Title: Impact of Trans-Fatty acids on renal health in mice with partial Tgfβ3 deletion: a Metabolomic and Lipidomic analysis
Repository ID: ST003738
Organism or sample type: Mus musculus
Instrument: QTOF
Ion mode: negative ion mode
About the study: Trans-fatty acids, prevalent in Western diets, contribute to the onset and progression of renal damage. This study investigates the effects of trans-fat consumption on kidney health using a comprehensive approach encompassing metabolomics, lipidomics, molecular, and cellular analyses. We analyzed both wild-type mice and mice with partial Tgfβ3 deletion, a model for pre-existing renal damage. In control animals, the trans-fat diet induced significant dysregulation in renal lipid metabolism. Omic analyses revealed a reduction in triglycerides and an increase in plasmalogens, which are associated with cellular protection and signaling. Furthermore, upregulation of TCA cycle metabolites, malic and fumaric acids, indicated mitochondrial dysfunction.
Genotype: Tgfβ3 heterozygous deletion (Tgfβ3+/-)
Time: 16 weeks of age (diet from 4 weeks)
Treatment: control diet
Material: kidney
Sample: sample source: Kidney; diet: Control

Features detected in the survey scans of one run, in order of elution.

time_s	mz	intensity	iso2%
1839	352.921	8.8e2	-
1840	988.929	2.2e3	-
1840	103.950	1.2e3	-
1840	305.913	8.8e2	-
1843	222.950	1.1e3	-
1843	290.934	1.0e3	-
1845	180.913	1.2e3	-
1847	180.900	2.4e3	-
1847	218.985	2.2e3	-
1847	129.937	1.2e3	-
1847	256.935	1.1e3	-
1848	158.939	1.2e3	-
1848	462.970	1.1e3	-
1848	163.978	1.1e3	-
1848	203.941	1.1e3	-
1848	233.945	1.1e3	-
1848	131.969	9.5e2	-
1848	398.911	9.0e2	-
1849	157.931	9.5e2	-
1849	95.953	8.9e2	-
1850	154.992	1.7e3	-
1851	339.988	9.1e2	-
1851	592.836	8.8e2	-
1852	293.987	1.5e3	-
1852	188.942	1.2e3	-
1852	148.917	9.1e2	-
1853	310.962	9.0e2	-
1854	152.900	9.7e2	-
1854	191.930	9.6e2	-
1854	256.894	8.8e2	-
1855	458.001	2.5e3	-
1855	216.941	8.8e2	-
1856	338.985	2.5e3	-
1857	329.029	2.0e3	-
1857	202.942	1.9e3	-
1858	510.980	8.9e2	-
1859	488.830	1.1e3	-
1859	173.909	9.8e2	-
1860	628.964	1.1e3	-
1860	539.896	8.8e2	-
1861	255.010	1.6e3	-
1861	188.933	1.4e3	-
1861	268.897	8.9e2	-
1862	213.916	1.1e3	-
1862	1024.935	9.2e2	-
1863	95.953	9.2e2	-
1863	233.941	9.2e2	-
1864	180.913	1.5e3	-
1864	904.965	9.5e2	-
1864	191.931	9.0e2	-
1865	256.894	1.1e3	-
1866	301.931	9.2e2	-
1867	264.999	9.6e2	-
1868	92.921	3.6e3	-
1868	443.831	1.4e3	-
1868	141.889	8.9e2	-
1870	152.900	9.8e2	-
1870	437.815	8.8e2	-
1871	219.931	1.1e3	-
1872	578.967	9.4e2	-
1872	179.904	9.0e2	-
1872	131.968	8.9e2	-
1873	217.952	1.4e3	-
1874	278.912	1.2e3	-
1874	165.938	1.0e3	-
1874	530.866	9.5e2	-
1875	145.896	1.4e3	-
1875	310.962	9.8e2	-
1875	129.945	9.5e2	-
1875	165.979	8.9e2	-
1876	180.903	2.3e3	-
1876	160.842	2.2e3	-
1876	512.966	1.1e3	-
1876	103.950	9.4e2	-
1877	160.976	2.1e3	-
1877	117.936	9.0e2	-
1877	236.929	8.8e2	-
1878	218.869	2.2e3	-
1878	262.911	1.1e3	-
1878	330.897	9.3e2	-
1879	352.855	3.7e3	-
1879	217.861	2.5e3	-
1879	147.011	1.2e3	-
1880	204.981	3.2e3	-
1881	262.860	1.7e3	-
1881	150.961	1.2e3	-
1881	874.944	1.1e3	-
1881	308.909	9.2e2	-
1882	162.839	1.9e3	-
1882	574.970	9.2e2	-
1882	524.970	9.2e2	-
1883	143.936	1.0e3	-
1883	1024.933	9.2e2	-
1883	746.964	9.0e2	-
1883	318.979	8.8e2	-
1884	938.932	2.6e3	-
1884	188.933	1.2e3	-
1884	104.962	9.6e2	-
1884	123.878	9.1e2	-
1885	1038.926	1.7e3	-
1885	306.916	1.2e3	-
1886	114.949	1.3e3	-
1886	336.874	9.5e2	-
1886	207.921	9.4e2	-
1887	86.954	1.4e3	-
1887	278.913	1.3e3	-
1887	120.991	1.0e3	-
1888	128.878	2.7e3	-
1888	129.880	1.7e3	-
1888	170.871	1.3e3	-
1888	522.967	1.0e3	-
1888	263.867	1.0e3	-
1888	303.912	9.9e2	-
1888	304.983	9.5e2	-
1889	200.940	1.3e3	-
1889	524.975	1.2e3	-
1889	462.970	1.1e3	-
1889	151.896	1.1e3	-
1889	290.935	1.0e3	-
1889	94.981	9.4e2	-
1890	180.899	2.5e3	-
1890	180.914	1.6e3	-
1891	233.944	1.2e3	-
1892	262.940	1.0e3	-
1892	144.923	9.1e2	-
1893	209.927	2.0e3	-
1893	97.005	1.3e3	-
1893	1090.937	1.1e3	-
1894	512.969	1.1e3	-
1894	309.861	9.5e2	-
1895	838.939	3.1e3	-
1895	104.996	1.1e3	-
1896	398.886	9.7e2	-
1897	160.989	3.2e3	-
1897	135.911	1.8e3	-
1897	324.888	9.9e2	-
1897	1088.923	9.3e2	-
1897	1049.934	9.2e2	-
1897	109.029	9.0e2	-
1898	143.936	1.3e3	-
1898	1024.941	9.1e2	-
1899	294.887	9.5e2	-
1899	264.999	9.4e2	-
1899	225.898	9.4e2	-
1900	116.986	1.4e3	-
1901	119.932	1.4e3	-
1901	118.943	1.0e3	-
1902	307.856	3.7e3	-
1902	128.974	1.2e3	-
1902	152.901	1.1e3	-
1902	256.934	9.3e2	-
1902	459.000	9.2e2	-
1903	420.842	2.4e3	-
1903	522.972	9.6e2	-
1903	92.903	9.5e2	-
1904	174.878	1.6e3	-
1904	263.870	1.1e3	-
1904	308.908	9.9e2	-
1904	200.988	8.8e2	-
1904	207.921	8.8e2	-
1905	324.883	1.0e3	-
1905	199.899	1.0e3	-
1907	137.900	1.3e3	-
1907	365.889	1.1e3	-
1907	521.990	1.1e3	-
1907	522.965	1.0e3	-
1908	216.967	8.9e2	-
1908	265.970	8.9e2	-
1909	352.920	1.1e3	-
1909	130.888	9.9e2	-
1910	180.913	1.7e3	-
1910	306.915	9.4e2	-
1911	284.932	1.0e3	-
1911	179.903	1.0e3	-
1915	233.945	1.2e3	-
1915	236.927	9.4e2	-
1917	86.977	1.2e3	-
1917	268.897	9.3e2	-
1919	222.950	1.1e3	-
1920	89.025	1.1e3	-
1920	1024.949	9.4e2	-
1920	507.875	9.2e2	-
1921	135.911	1.2e3	-
1923	91.022	1.3e3	-
1923	132.978	1.0e3	-
1925	160.989	2.5e3	-
1925	324.884	9.8e2	-
1926	191.945	1.3e3	-
1926	294.986	1.1e3	-
1926	946.950	9.5e2	-
1926	473.285	9.3e2	-
1928	160.976	1.8e3	-
1928	1024.939	9.9e2	-
1931	233.942	9.2e2	-
1932	439.889	1.1e3	-
1933	368.893	9.9e2	-
1934	371.900	9.5e2	-
1935	165.979	1.1e3	-
1935	219.953	1.1e3	-
1935	250.145	1.1e3	-
